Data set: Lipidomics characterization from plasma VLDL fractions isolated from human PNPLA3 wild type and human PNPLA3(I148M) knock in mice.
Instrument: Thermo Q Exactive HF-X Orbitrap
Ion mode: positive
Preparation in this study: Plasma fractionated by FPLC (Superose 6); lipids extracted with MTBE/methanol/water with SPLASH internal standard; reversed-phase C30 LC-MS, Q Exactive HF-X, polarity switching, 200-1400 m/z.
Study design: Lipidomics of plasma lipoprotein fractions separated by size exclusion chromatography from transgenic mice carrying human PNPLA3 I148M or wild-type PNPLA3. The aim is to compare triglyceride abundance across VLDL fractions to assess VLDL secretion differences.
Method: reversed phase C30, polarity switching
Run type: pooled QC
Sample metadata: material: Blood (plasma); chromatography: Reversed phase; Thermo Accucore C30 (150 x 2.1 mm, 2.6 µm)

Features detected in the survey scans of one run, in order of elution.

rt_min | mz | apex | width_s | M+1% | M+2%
21.96 | 243.2106 | 1.4e6 | 5 | 25 | -
21.96 | 436.3568 | 1.2e6 | 9 | - | -
21.96 | 838.7851 | 1.1e6 | 6 | 59 | -
21.96 | 860.8058 | 9.0e5 | 6 | 66 | -
21.96 | 761.6542 | 7.3e5 | 6 | 60 | -
21.97 | 369.3510 | 1.2e8 | 5 | 30 | 4
21.97 | 690.6181 | 8.1e7 | 5 | 54 | 14
21.97 | 695.5733 | 3.2e6 | 5 | 57 | 16
21.97 | 663.4532 | 1.5e6 | 7 | 42 | 15
21.97 | 718.6470 | 1.3e6 | 8 | 40 | -
21.97 | 680.4800 | 1.0e6 | 8 | - | -
21.97 | 675.6581 | 8.9e5 | 34 | 46 | 38
21.97 | 259.2416 | 8.7e5 | 4 | 23 | -
21.98 | 681.6501 | 4.6e6 | 324 | 48 | -
21.98 | 422.3410 | 3.3e6 | 6 | 32 | -
21.98 | 665.6550 | 1.6e6 | 270 | - | -
21.98 | 391.2834 | 1.6e6 | 6 | 32 | -
21.98 | 257.2260 | 1.2e6 | 5 | 28 | -
21.98 | 645.6649 | 8.9e5 | 63 | - | -
21.98 | 287.2728 | 8.1e5 | 5 | - | -
21.98 | 352.3203 | 7.2e5 | 8 | - | -
21.99 | 394.3508 | 1.8e6 | 638 | - | -
21.99 | 657.5924 | 1.4e6 | 17 | - | -
21.99 | 673.5914 | 1.3e6 | 6 | 55 | -
21.99 | 699.6032 | 1.1e6 | 141 | - | -
21.99 | 702.6510 | 1.0e6 | 15 | - | -
21.99 | 215.1795 | 8.2e5 | 5 | - | -
21.99 | 683.6081 | 7.5e5 | 25 | - | -
21.99 | 673.6962 | 7.2e5 | 72 | - | -
21.99 | 984.8770 | 1.7e6 | 117 | - | -
21.99 | 236.1867 | 9.3e5 | 8 | - | -
22.00 | 350.3259 | 1.5e6 | 721 | - | -
22.00 | 834.7907 | 1.2e6 | 5 | 52 | -
22.02 | 930.8478 | 3.8e6 | 13 | 71 | 27
22.02 | 377.3255 | 7.7e5 | 217 | - | -
22.04 | 954.8477 | 8.8e5 | 5 | 70 | -
22.06 | 975.8692 | 8.0e5 | 6 | 70 | -
22.07 | 904.8324 | 1.4e7 | 6 | 63 | 21
22.07 | 716.6330 | 7.9e5 | 9 | - | -
22.07 | 909.7879 | 7.2e5 | 6 | 59 | -
22.08 | 956.8635 | 2.3e6 | 6 | 75 | 28
22.10 | 928.8323 | 1.1e6 | 5 | 75 | -
22.10 | 708.6091 | 8.6e5 | 14 | - | -
22.10 | 255.1058 | 7.6e5 | 15 | - | -
22.11 | 408.3080 | 8.8e5 | 16 | - | -
22.12 | 878.8169 | 1.4e7 | 6 | 61 | 18
22.12 | 383.3666 | 2.9e6 | 5 | 31 | -
22.12 | 949.8539 | 8.1e5 | 5 | 69 | -
22.13 | 704.6339 | 3.3e6 | 8 | 40 | 11
22.13 | 883.7722 | 7.9e5 | 6 | 64 | -
22.17 | 910.8241 | 1.0e6 | 4 | 72 | -
22.18 | 852.8012 | 5.1e6 | 5 | 60 | 19
22.18 | 707.6057 | 1.5e6 | 16 | - | -
22.18 | 343.1721 | 1.2e6 | 17 | 18 | -
22.22 | 725.6075 | 8.7e5 | 15 | - | -
22.26 | 397.3824 | 1.8e6 | 5 | 26 | -
22.26 | 327.2499 | 1.2e6 | 17 | - | -
22.27 | 718.6481 | 1.4e6 | 7 | 59 | 14
22.30 | 640.6029 | 7.2e5 | 4 | 43 | -
22.31 | 244.1904 | 7.2e5 | 250 | - | -
22.32 | 305.2681 | 2.5e6 | 116 | - | -
22.33 | 663.4536 | 1.7e6 | 8 | 50 | -
22.33 | 391.2836 | 1.7e6 | 7 | 23 | -
22.33 | 303.1798 | 1.0e6 | 8 | - | -
22.33 | 422.3411 | 3.3e6 | 7 | 31 | 6
22.33 | 671.5736 | 1.6e6 | 6 | 51 | 16
22.33 | 892.8320 | 9.0e5 | 7 | 61 | -
22.33 | 1017.9361 | 7.9e5 | 5 | 81 | -
22.34 | 369.3511 | 8.7e7 | 6 | 31 | 5
22.34 | 666.6182 | 4.3e7 | 5 | 52 | 13
22.34 | 257.2261 | 8.4e5 | 5 | 20 | -
22.35 | 836.8064 | 1.1e6 | 5 | 50 | 17
22.35 | 243.2107 | 9.0e5 | 5 | - | -
22.37 | 692.6338 | 3.0e6 | 6 | 52 | 19
22.38 | 888.8376 | 1.1e6 | 6 | 63 | -
22.39 | 410.3472 | 1.9e6 | 462 | - | -
22.40 | 267.1059 | 5.8e6 | 361 | - | -
22.44 | 932.8639 | 2.6e6 | 7 | 70 | 28
22.44 | 862.8224 | 1.7e6 | 5 | 65 | 24
22.48 | 383.3666 | 1.5e6 | 6 | 32 | -
22.48 | 680.6346 | 8.3e5 | 6 | - | -
22.52 | 958.8795 | 7.9e5 | 8 | - | -
22.53 | 906.8482 | 3.3e6 | 6 | 58 | 20
22.56 | 327.2500 | 1.1e6 | 21 | - | -
22.60 | 938.8538 | 8.0e5 | 5 | 86 | -
22.60 | 408.3080 | 9.0e5 | 20 | - | -
22.61 | 880.8326 | 1.9e6 | 5 | 56 | 18
22.61 | 255.1059 | 7.5e5 | 19 | - | -
22.65 | 271.1511 | 1.7e6 | 23 | - | -
22.65 | 343.1722 | 1.4e6 | 21 | 19 | -
22.67 | 707.6058 | 1.6e6 | 19 | 46 | 14
22.68 | 1005.8566 | 8.2e5 | 22 | 61 | 29
22.77 | 391.2835 | 2.0e6 | 9 | - | -
22.77 | 864.8375 | 1.7e6 | 6 | 55 | 20
22.77 | 257.2260 | 1.3e6 | 5 | 26 | -
22.77 | 303.1797 | 8.7e5 | 10 | - | -
22.77 | 746.7143 | 7.8e5 | 5 | 60 | -
22.78 | 349.2942 | 1.7e6 | 311 | - | -
22.78 | 243.2106 | 1.6e6 | 5 | 26 | -
22.78 | 287.2729 | 1.0e6 | 5 | - | -
